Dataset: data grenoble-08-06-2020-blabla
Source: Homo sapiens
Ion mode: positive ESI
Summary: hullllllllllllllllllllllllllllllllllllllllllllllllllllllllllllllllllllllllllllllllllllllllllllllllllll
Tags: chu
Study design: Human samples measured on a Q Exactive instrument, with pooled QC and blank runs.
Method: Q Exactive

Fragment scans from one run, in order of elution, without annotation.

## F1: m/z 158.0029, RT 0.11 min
strong (>30%): 97.0080 125.0026
medium (5-30%): 55.9352 78.9976 106.9922 111.9686 128.9508 146.9613
weak (<5%): 70.9425 72.9378 112.1124 129.9789 135.9453 153.9559

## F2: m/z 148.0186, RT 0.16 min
strong (>30%): 97.0080 102.0556 105.0705 120.0447 120.0562 130.0286 130.0865 138.0346 145.1901

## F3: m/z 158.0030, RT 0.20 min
strong (>30%): 97.0080 125.0026
medium (5-30%): 55.9352 78.9976 106.9923 128.9509 146.9613 153.9558
weak (<5%): 70.9425 111.9686 112.0760 112.1123 129.9789 135.9453

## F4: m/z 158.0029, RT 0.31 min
strong (>30%): 97.0080 125.0026
medium (5-30%): 55.9352 78.9976 106.9922 128.9508 146.9612 153.9559
weak (<5%): 70.9424 72.9378 111.9686 112.0760 129.9790 135.9453

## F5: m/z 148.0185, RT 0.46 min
strong (>30%): 74.0606 78.9908 84.0810 92.0497 97.0083 97.0851 120.0444 120.9652 130.0286 138.0339 148.0193

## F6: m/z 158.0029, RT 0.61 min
strong (>30%): 97.0081 125.0027
medium (5-30%): 55.9352 78.9976 106.9922 111.9686 128.9509 146.9612 153.9558
weak (<5%): 90.9483 112.0760 112.1125 129.9790 135.9455

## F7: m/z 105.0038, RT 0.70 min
strong (>30%): 68.9828 86.9932 105.0036

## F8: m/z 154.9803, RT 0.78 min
strong (>30%): 138.0525
medium (5-30%): 96.9222 137.0685
weak (<5%): 82.8755

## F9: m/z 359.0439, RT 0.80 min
strong (>30%): 359.0431
medium (5-30%): 62.9825 96.9222 132.0032 199.9903 204.0245 232.8966 269.0481 301.0379
weak (<5%): 112.8961 114.8932 255.0326 257.0472 287.0580

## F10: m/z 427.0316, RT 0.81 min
strong (>30%): 96.9222 112.8961 114.8933 381.0251
medium (5-30%): 62.9825 80.9485 199.9905 232.8963 240.8393 255.0327 290.7657 300.7924 337.0363 358.8417

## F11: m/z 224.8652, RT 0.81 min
strong (>30%): 96.9222 98.9194 104.9927
medium (5-30%): 116.9925
weak (<5%): 80.9485 135.0030 164.9278

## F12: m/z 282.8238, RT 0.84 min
strong (>30%): 96.9222 98.9194 98.9757 116.9861 144.9808 158.9964 162.9912 177.0069 205.0017 265.0226
medium (5-30%): 80.9484 84.9602 104.9927 223.0118
